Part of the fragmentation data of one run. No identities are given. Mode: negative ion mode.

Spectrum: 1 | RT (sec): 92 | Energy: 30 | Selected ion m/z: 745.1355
# m/z, Abund %
216.9924, 7
353.0865, 11
375.0696, 11
391.0440, 100
411.3007, 3
END

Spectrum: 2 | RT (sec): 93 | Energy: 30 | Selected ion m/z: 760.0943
# m/z, Abund %
407.0047, 78
408.0109, 100
425.0148, 49
553.0692, 82
631.9221, 18
END

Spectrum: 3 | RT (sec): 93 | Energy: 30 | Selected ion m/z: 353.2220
# m/z, Abund %
111.0447, 3
127.0397, 4
134.0370, 10
135.0448, 83
161.0239, 3
173.0455, 4
179.0347, 36
191.0558, 100
END

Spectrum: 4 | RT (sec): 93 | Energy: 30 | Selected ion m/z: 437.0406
# m/z, Abund %
179.0359, 81
216.9865, 100
234.9920, 78
275.0129, 99
286.9429, 51
391.0488, 62
END

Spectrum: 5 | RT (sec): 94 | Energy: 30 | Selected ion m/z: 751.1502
# m/z, Abund %
375.0707, 100
END

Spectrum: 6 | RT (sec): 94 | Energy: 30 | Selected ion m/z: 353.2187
# m/z, Abund %
127.0398, 5
134.0372, 10
135.0447, 86
135.1180, 4
161.0241, 4
173.0454, 3
179.0348, 36
191.0559, 100
END

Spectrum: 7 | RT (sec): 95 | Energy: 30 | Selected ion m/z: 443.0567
# m/z, Abund %
179.0353, 44
201.0173, 42
375.0681, 100
END

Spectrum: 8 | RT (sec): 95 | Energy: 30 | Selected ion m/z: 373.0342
# m/z, Abund %
149.0605, 100
237.0397, 35
END

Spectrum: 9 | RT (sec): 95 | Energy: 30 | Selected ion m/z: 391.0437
# m/z, Abund %
135.0453, 24
173.0008, 32
179.0327, 52
216.9905, 100
END

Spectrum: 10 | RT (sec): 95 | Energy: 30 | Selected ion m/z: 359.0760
# m/z, Abund %
135.0450, 100
END

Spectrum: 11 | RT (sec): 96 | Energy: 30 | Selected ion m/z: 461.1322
# m/z, Abund %
167.0342, 100
END

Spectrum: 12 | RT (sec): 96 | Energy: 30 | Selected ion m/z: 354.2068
# m/z, Abund %
111.0442, 5
112.0511, 3
134.0377, 12
135.0446, 85
136.0480, 70
161.0253, 5
162.0274, 4
174.0468, 4
179.0350, 33
180.0379, 43
191.0558, 100
192.0592, 64
END

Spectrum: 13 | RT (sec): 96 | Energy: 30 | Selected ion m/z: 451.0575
# m/z, Abund %
135.0445, 58
179.0354, 63
191.0558, 100
260.9748, 26
END

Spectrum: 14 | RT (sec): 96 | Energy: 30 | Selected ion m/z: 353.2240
# m/z, Abund %
127.0394, 3
134.0368, 8
135.0448, 81
161.0236, 3
179.0346, 36
191.0559, 100
END

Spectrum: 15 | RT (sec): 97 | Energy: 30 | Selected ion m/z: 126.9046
# m/z, Abund %
126.9051, 100
END

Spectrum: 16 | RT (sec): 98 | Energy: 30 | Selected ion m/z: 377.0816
# m/z, Abund %
203.0199, 100
END

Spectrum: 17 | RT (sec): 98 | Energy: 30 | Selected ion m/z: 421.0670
# m/z, Abund %
135.0441, 17
179.0353, 19
201.0175, 100
375.0701, 93
END

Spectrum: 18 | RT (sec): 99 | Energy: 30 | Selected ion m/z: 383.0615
# m/z, Abund %
219.0330, 98
237.0389, 100
END

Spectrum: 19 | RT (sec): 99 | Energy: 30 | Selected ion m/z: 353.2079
# m/z, Abund %
127.0394, 7
134.0363, 7
135.0446, 88
155.0346, 3
161.0238, 7
179.0346, 35
191.0560, 100
191.1414, 6
END

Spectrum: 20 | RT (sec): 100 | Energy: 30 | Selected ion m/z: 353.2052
# m/z, Abund %
111.0449, 4
127.0386, 4
134.0375, 6
135.0447, 82
161.0231, 3
173.0454, 4
179.0349, 35
191.0560, 100
191.1392, 4
END

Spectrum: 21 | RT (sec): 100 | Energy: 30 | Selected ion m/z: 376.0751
# m/z, Abund %
135.0444, 100
202.0190, 99
END

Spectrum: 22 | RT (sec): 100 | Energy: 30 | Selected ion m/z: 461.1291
# m/z, Abund %
167.0341, 100
END

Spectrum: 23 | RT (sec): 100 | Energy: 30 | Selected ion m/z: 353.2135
# m/z, Abund %
107.0492, 3
111.0447, 4
134.0379, 8
135.0447, 87
161.0242, 4
179.0347, 33
191.0562, 100
END

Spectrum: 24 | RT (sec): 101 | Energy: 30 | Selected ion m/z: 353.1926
# m/z, Abund %
127.0391, 4
134.0371, 10
135.0447, 86
155.0344, 4
161.0241, 9
173.0452, 3
179.0343, 31
191.0557, 100
END

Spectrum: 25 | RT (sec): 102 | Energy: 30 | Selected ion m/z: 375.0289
# m/z, Abund %
134.0369, 14
135.0450, 40
157.0266, 37
161.0234, 11
179.0359, 26
201.0173, 100
237.0412, 15
END

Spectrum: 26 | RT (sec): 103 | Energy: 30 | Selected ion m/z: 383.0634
# m/z, Abund %
149.0609, 100
175.0397, 45
266.4141, 31
END

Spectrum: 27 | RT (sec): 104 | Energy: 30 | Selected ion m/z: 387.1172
# m/z, Abund %
179.0552, 100
323.8136, 48
END

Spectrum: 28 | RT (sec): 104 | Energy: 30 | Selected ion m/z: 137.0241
# m/z, Abund %
108.0214, 100
END

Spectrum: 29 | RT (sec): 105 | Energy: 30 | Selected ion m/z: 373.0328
# m/z, Abund %
149.0602, 100
END

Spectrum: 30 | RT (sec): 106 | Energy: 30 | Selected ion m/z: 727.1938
# m/z, Abund %
122.3511, 42
199.0264, 100
727.1917, 55
END

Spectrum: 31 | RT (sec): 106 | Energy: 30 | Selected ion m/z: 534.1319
# m/z, Abund %
173.0445, 100
END

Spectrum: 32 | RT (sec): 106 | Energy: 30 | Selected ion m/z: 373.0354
# m/z, Abund %
149.0600, 100
237.0386, 54
END

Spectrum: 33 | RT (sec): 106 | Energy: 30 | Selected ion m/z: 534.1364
# m/z, Abund %
191.0553, 100
END

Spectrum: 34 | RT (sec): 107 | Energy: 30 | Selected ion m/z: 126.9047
# m/z, Abund %
126.9066, 100
END

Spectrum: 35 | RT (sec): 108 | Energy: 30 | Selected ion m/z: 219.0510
# m/z, Abund %
111.0086, 100
END

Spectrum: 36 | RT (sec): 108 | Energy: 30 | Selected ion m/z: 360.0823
# m/z, Abund %
243.0611, 100
END

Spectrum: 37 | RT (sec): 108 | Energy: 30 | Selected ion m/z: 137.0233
# m/z, Abund %
108.0214, 100
END

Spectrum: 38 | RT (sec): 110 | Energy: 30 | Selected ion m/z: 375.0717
# m/z, Abund %
201.0179, 100
END

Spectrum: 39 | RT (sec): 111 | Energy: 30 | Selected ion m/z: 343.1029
# m/z, Abund %
165.0172, 100
END

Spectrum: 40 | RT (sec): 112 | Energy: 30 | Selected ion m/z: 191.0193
# m/z, Abund %
171.9747, 100
END

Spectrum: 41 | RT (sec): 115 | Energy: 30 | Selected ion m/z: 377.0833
# m/z, Abund %
135.0449, 100
END

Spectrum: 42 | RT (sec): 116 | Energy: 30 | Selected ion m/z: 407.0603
# m/z, Abund %
175.0235, 100
END

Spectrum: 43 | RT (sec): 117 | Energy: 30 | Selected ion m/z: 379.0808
# m/z, Abund %
135.0458, 100
END

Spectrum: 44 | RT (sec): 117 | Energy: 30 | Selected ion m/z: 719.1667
# m/z, Abund %
271.0975, 79
359.0779, 100
END

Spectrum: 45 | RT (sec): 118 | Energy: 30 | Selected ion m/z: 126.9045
# m/z, Abund %
126.9045, 100
END

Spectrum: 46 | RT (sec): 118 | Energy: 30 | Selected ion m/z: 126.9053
# m/z, Abund %
126.9039, 100
END

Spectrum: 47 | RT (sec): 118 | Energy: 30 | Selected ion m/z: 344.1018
# m/z, Abund %
136.0411, 100
END

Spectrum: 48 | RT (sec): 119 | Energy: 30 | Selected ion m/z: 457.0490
# m/z, Abund %
127.7337, 100
END

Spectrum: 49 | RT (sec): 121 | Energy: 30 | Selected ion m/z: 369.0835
# m/z, Abund %
207.0503, 100
END

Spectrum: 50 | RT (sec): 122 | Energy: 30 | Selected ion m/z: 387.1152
# m/z, Abund %
135.0461, 100
END

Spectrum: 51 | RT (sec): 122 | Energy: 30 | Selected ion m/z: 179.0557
# m/z, Abund %
107.0479, 100
END

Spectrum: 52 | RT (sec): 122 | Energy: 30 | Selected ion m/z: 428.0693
# m/z, Abund %
135.0434, 100
180.0386, 84
END

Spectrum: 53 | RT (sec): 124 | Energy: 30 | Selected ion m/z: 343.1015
# m/z, Abund %
166.0269, 100
END

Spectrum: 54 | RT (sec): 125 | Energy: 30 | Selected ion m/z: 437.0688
# m/z, Abund %
201.0150, 45
391.0648, 100
END

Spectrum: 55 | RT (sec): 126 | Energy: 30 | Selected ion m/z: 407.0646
# m/z, Abund %
241.0021, 100
END

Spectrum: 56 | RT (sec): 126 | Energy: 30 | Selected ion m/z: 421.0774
# m/z, Abund %
157.0228, 20
201.0172, 100
END

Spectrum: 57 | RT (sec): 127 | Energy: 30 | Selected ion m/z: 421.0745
# m/z, Abund %
135.0453, 93
179.0359, 65
201.0160, 100
375.0726, 75
END

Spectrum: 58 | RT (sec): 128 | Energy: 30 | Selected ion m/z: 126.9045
# m/z, Abund %
126.9041, 100
END

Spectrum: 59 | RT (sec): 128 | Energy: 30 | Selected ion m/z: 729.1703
# m/z, Abund %
167.7933, 30
207.0491, 100
207.0557, 61
END

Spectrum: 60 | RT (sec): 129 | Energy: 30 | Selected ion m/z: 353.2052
# m/z, Abund %
127.0394, 5
134.0358, 6
135.0448, 100
137.0246, 7
161.0235, 5
173.0453, 70
179.0345, 40
191.0559, 60
END

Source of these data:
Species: Ipomoea batatas
MS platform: Shimadzu LCMS-9030
Method: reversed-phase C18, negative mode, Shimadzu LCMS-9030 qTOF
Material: leaves
Strain: Jane
Extract: 80% methanol
Run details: chromatography: Reversed phase; Shim pack Velox C18 (100 x 2.1 mm, 2.7 um)
Study: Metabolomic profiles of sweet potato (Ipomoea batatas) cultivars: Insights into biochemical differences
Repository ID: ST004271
